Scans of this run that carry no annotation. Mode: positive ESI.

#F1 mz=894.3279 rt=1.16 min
616.1754 100
894.3292 14

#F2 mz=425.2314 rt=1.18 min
133.0649 100
291.1563 84
425.2263 60
372.2978 28
187.1073 26
159.1157 21
233.1179 20
141.0878 19
239.1493 19
135.0806 15
365.1930 12
240.1561 11
408.3105 10
203.1031 9
408.1409 7
343.2210 7
231.1023 6
83.0500 5
408.3533 5
407.3129 5
177.1122 5
88.1099 5
327.2784 4
119.0834 4
85.0311 3
408.3391 2

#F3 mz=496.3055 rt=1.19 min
496.3110 100
100.1134 22
397.2058 10
184.0720 7
479.3766 4
263.1296 4
415.3681 4
478.3234 4
443.3554 4
461.3553 4
186.0753 3
283.1684 2
185.0767 2
119.0840 2
479.2072 2
135.0878 1
425.3428 1
479.3452 1
104.1123 1
404.2574 1
273.0313 1
479.4157 1
478.2999 1
461.3952 1
455.1860 1
443.3334 1
419.2447 1
133.1009 1

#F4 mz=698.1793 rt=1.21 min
638.1592 100
698.1789 44
594.1699 21
521.1407 14
656.1669 7
498.1526 2

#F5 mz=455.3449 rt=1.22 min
59.0640 100
446.8291 40
119.0872 30
419.3426 24
401.3324 20
401.3490 15
391.3607 14
419.3604 13
395.3497 13
319.2629 10
377.3452 10
438.3611 10
159.1352 8
438.3398 6
437.3719 6
420.3374 6
107.0901 4
177.1122 4
395.1561 4
159.1487 3
55.0589 3
235.1505 3
173.1571 2

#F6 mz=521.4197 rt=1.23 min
184.0733 100
185.0763 27
503.3347 11
125.0006 4

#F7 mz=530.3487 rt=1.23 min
530.3492 100
281.2475 38
317.2674 21
88.1128 17
513.4050 10
299.2620 8
263.2357 7
59.0630 5
459.3735 4
477.3985 4
245.2282 4
513.3460 3
495.3968 3
513.2843 3
279.2362 3
179.1429 3
255.1595 3
495.4172 3
415.2110 2
155.1445 2
389.2600 2
83.0894 2
139.1512 2
327.2463 2
477.3608 2
413.2075 2
161.1292 2
109.1030 2

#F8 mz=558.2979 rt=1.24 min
558.2939 100
499.2192 19
523.4265 8
88.1141 6
541.4327 3
162.9546 2
505.4205 2
487.4072 1
541.3471 1
104.1061 1
415.2096 1
393.3581 1
407.3810 1
549.8974 1
502.2515 1
319.2038 1

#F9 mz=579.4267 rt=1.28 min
579.4218 100
521.3408 34
520.3362 10
570.9084 8
184.0715 5
562.2861 4
542.3240 4
562.2632 4
159.1373 3
396.0943 3
452.1816 3
571.4105 3
147.1003 3
185.0730 3
557.1619 2
542.3026 2
451.1628 2
217.1732 2
363.2668 2
483.2543 2
562.4279 2
191.1275 2
173.1528 2
395.1053 2
205.1457 1
103.0780 1
59.0606 1
133.0882 1

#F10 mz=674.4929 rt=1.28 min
614.1799 100
616.1742 40
674.4919 34
657.3846 3
555.1683 3
557.1528 2

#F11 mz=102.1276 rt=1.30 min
102.1295 100
60.0480 85
60.0843 18
58.0683 9
74.0978 8

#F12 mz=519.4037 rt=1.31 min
501.3923 100
403.3595 21
465.3766 21
88.1136 15
385.3454 11
460.2472 9
459.2639 9
483.3902 9
89.1176 8
345.2888 7
502.2301 6
97.1076 6
484.3243 6
484.3749 6
437.1953 6
403.3423 6
149.1340 5
403.2798 4
403.3251 4
398.9802 4
223.1613 4
395.2927 4
391.2929 4
197.0880 4
347.2915 4
339.2192 4
119.0875 4
323.2751 4

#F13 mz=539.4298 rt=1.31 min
521.4206 100
539.4351 56
504.4133 39
503.4065 27
522.4207 15
502.3289 13
343.2615 10
391.3508 10
319.2017 10
485.4038 8
379.2967 8
468.3906 7
467.3943 7
486.4009 6
407.3114 5
104.1092 5
361.2716 5
205.1618 5
404.3590 5
393.3723 5
455.1893 4
278.2162 4
277.2137 4
408.3146 4
394.3129 4
509.7800 4
405.3817 4
391.3654 4

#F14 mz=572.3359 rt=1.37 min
572.3373 100
184.0740 48
88.1137 4
125.0016 2
295.2234 1
555.4265 1
185.0786 1
186.0781 1

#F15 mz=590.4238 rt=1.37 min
590.4261 100
573.3979 25
531.2501 24
447.2597 5
291.2332 5
133.0871 5
530.1219 3
247.2088 3
177.1110 2
335.2581 2
273.2239 2
407.2545 1
530.3334 1
89.0612 1
146.9812 1
104.1079 1
86.0977 1
279.2389 1
415.2099 1
317.2477 1
235.1396 1
467.3491 1
385.2672 1
209.1190 1
359.2178 1
165.0878 1
277.2212 1
588.4282 1

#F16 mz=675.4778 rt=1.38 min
615.1843 100
675.4791 92
616.1741 37
617.1773 32
614.1815 9
658.3879 9
557.1618 4
59.0639 3
556.1637 3

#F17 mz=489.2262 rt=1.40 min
489.2303 100
472.2978 34
59.0628 26
416.2059 10
392.3535 6
392.3351 6
471.3449 5
409.3601 5
418.3626 4
258.1795 3
436.3961 3
105.0740 3
301.2108 2
433.1096 2
429.2527 2
265.1738 2
303.2203 2
454.3888 2
215.1258 2
187.0927 1
171.1074 1
239.1708 1
472.3698 1
185.1143 1
321.2476 1
119.0873 1
172.1077 1

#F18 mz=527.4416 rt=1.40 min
527.4449 100
59.0632 28
468.2883 10
386.2842 9
492.3880 5
386.2663 4
468.2655 3
510.3908 3
163.1181 2
510.4049 2
509.2948 2
338.2823 2
509.3069 2
467.2621 2
467.3158 2
113.1007 2
467.2857 2
341.1764 1
279.1221 1
491.3004 1
426.1367 1
104.1095 1
355.2857 1
143.1523 1
175.1110 1
137.0967 1
510.3683 1
219.1700 1

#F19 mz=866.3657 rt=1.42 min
866.3676 100
638.1592 96
594.1680 14
521.1407 8
656.1694 6

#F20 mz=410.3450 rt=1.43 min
410.3440 100
393.3236 85
239.1475 47
339.2346 21
395.2909 16
268.1664 16
133.0851 14
283.1731 11
354.2590 10
89.0606 9
350.1755 8
177.1077 6
375.2881 6
267.1630 5
151.0973 4
393.2407 4
227.1100 3
298.1975 3
195.1197 3
393.2159 3
57.0721 3
71.0863 2
357.2834 2
328.1903 2
286.1758 2
151.1063 2
369.1868 2

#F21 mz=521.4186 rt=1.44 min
184.0737 100
503.3331 53
185.0764 27
104.1077 22
521.4118 9
503.4117 8
105.1106 6
125.0001 5
338.2783 4
86.0979 3
485.3967 3
391.3560 3

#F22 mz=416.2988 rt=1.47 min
399.2733 100
416.3027 35
171.1159 23
381.2613 9
257.1739 7
375.1600 4
119.0867 3
243.1587 3
125.0968 3
156.0925 2
225.1857 2
399.2063 2

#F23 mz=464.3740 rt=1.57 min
223.1684 100
447.3454 100
464.3703 67
411.3260 34
429.3357 34
205.1576 33
163.1472 21
401.3399 13
187.1482 13
393.3160 11
447.1689 11
387.3212 9
167.1078 7
135.0800 7
149.0946 7
153.0917 7
383.3326 5
447.2000 5
131.0870 5
235.1711 4
203.1665 4
227.1775 4
145.1004 4
283.2376 4
313.2190 4
93.0700 4
345.2813 4
319.2713 4

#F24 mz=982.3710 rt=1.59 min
982.3693 100
654.1273 29
518.3242 7
610.1407 5
672.1501 2
534.2957 2
616.1760 1
519.3264 1
568.3397 1
672.1260 1

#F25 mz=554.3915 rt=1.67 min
496.3403 100
184.0732 16
554.3925 13
478.3282 8
104.1069 2
519.4043 2

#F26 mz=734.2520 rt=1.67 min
616.1767 100
638.1578 29
674.2289 18
734.2510 9
594.1711 5
521.1372 4
617.1738 3

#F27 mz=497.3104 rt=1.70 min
184.0730 100
479.3325 54
185.0762 32
104.1079 23
105.1114 7
124.9998 7
314.2769 6
86.0974 5
420.2609 3
258.1097 3
495.7569 2

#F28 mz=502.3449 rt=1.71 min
502.3464 100
443.2740 33
485.3058 18
405.3575 11
459.2408 5
399.2468 4
313.2738 3
104.1076 2
161.0179 2
422.3773 2
195.1271 2
467.3638 2
339.2839 2
189.1638 1
361.2704 1
485.3736 1
319.2863 1
485.3993 1
88.1106 1
131.0094 1
422.3979 1
171.1061 1
169.1217 1

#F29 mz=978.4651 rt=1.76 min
616.1746 100
674.2271 40
978.4652 24
918.6315 4
918.3658 4
532.3340 3
698.2066 3
674.1079 2

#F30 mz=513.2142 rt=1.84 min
457.1519 100
513.2142 41
250.9834 3
496.4072 3

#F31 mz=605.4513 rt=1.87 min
325.2113 100

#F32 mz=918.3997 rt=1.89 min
918.3972 100
638.1575 74
594.1688 10
656.1677 5
521.1403 4

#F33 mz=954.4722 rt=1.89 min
616.1749 100
674.2237 31
954.4663 11

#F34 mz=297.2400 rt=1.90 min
297.2409 100
280.2646 17
143.1177 4
210.1618 4
255.1289 3
238.1526 2
150.0267 2
213.1284 2
149.0181 2
280.1614 2
262.2180 2
248.9908 2
237.1259 1
225.1908 1
196.1388 1
164.1391 1
84.0845 1
212.1323 1
154.0454 1
256.2596 1

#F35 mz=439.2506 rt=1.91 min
319.1942 100
439.2504 47
379.2144 21
422.3571 4
267.2898 4
207.1027 4
263.1304 4
161.1313 4
135.0797 4
133.0653 3
239.1477 3
119.0847 3
285.2977 3
159.1196 3
421.2978 3
266.2810 2
337.2084 2

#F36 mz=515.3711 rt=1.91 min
515.3674 100
459.1570 27
458.1574 10
265.1756 7
273.1837 5
235.1249 4
237.1452 4
247.1702 4
462.4023 3
498.4188 3
100.1131 3
291.1961 2
452.4145 2
416.2184 2
456.2869 1
434.4133 1
301.2129 1
415.2182 1
498.4597 1
497.2555 1
416.3694 1
513.5641 1
444.3955 1
434.3911 1
416.1951 1
119.0847 1
321.2459 1
319.2303 1

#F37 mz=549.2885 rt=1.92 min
549.2883 100
532.2774 38
59.0633 10
119.0853 8
184.0748 5
437.1963 4
120.0887 3
398.2032 3
263.1236 3
412.1838 2
435.1670 2
307.1194 2
490.2491 1
133.0627 1
264.1360 1
308.1268 1
229.0039 1
532.2384 1
185.0763 1
531.3621 1

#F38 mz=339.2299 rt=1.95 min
339.2327 100
283.1710 93
256.9642 33
175.1100 15
158.9971 13
219.0171 12
281.1552 11
121.0991 10
147.1171 9
119.0867 8
98.9772 8
127.0860 7
114.9613 7
213.1492 6
321.2903 6
267.1370 6
133.0985 5
321.2122 5
147.0741 5
227.1048 4
297.2007 4
279.2307 3
57.0710 3
256.1651 3
256.1278 3
322.1285 3
102.1274 3
109.1012 3

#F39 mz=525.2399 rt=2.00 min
525.2357 100
186.0765 3
184.0738 3
465.2443 2
518.3076 1
443.3290 1
185.0767 1
438.2928 1

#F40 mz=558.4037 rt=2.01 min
523.4365 100
505.4270 78
541.4485 49
558.3982 26
281.2459 19
261.2036 17
225.1833 15
469.4072 13
487.4169 13
317.2706 10
207.1749 9
263.2328 8
243.1960 7
417.2977 6
373.2344 6
363.2926 6
391.3900 6
245.2271 5
540.3251 5
345.2783 5
299.2548 4
189.1582 4
377.3702 4
135.1181 4
409.4019 4
459.4233 3
179.1802 3
119.0866 3

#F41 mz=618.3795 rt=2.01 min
618.3750 100
88.1132 24
531.2726 8
559.1691 6
119.0853 2
397.2020 2
88.0767 2
263.1275 1
533.3395 1
558.1591 1
500.1489 1
133.0653 1

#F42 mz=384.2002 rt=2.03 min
233.1892 100
384.1988 70
272.0695 19
162.1040 9
163.1110 9
121.0656 7
367.3125 4
349.3141 4
177.1261 3
367.2643 3
147.0746 2
119.0833 2

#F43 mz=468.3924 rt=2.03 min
468.3915 100
415.3586 49
283.1741 48
451.3685 30
433.3632 22
327.2859 20
177.1079 11
433.3804 11
405.3705 10
391.3594 9
133.0852 7
89.0611 7
397.3249 4
450.2934 4
389.3305 3
285.2635 3
195.1225 2
404.3668 2
221.1391 2
149.1324 2
231.2069 2
289.2668 2
69.0746 2
257.1877 2
83.0907 2
397.3460 2
391.3333 2
349.2769 1

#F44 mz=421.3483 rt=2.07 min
239.1515 100
133.0855 49
89.0628 27
403.3260 20
320.2142 20
338.1677 12
149.0175 12
326.0413 12
361.1778 9
338.2391 8
314.0136 8
313.0265 8
282.0068 8
256.9963 7
237.1488 7
143.1568 5
325.0347 4
295.1924 4
193.1327 3
133.1067 3

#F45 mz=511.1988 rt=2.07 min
184.0737 100
511.1998 56
493.3491 56
185.0765 29
455.1373 23
104.1082 21
125.0002 6
328.2940 6
105.1109 6
86.0975 4
434.2733 3
166.0635 2

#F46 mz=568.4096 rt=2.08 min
510.3556 100
568.4062 17
184.0733 11
492.3444 7
533.2214 3
509.1897 2
533.4533 2
104.1097 2

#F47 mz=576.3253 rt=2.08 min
576.3257 100
531.2744 27
88.1138 18
119.0862 10
263.1295 4
397.1999 4
411.1795 3
133.0660 2
307.1171 2
433.1544 1
516.3716 1

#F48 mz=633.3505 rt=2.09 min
616.1758 100
573.4119 10
571.1773 7
102.1288 7
557.1664 6
498.1489 4
101.1087 3
555.1428 2

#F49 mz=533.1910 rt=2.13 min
382.1840 100
533.1935 66
474.2685 42
231.1742 28
161.0958 11
473.2652 7
119.0856 6
175.1113 5
104.1070 4
120.0886 3
328.2942 3

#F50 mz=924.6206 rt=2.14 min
394.3526 100
377.3263 58
195.1227 27
924.6238 25
531.2762 5
548.3048 3
510.3582 3
553.2596 2
617.1832 2
618.1823 2

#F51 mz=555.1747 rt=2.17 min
555.1742 100
404.1661 23
553.4004 1

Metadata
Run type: pooled QC
Method: positive mode
Study: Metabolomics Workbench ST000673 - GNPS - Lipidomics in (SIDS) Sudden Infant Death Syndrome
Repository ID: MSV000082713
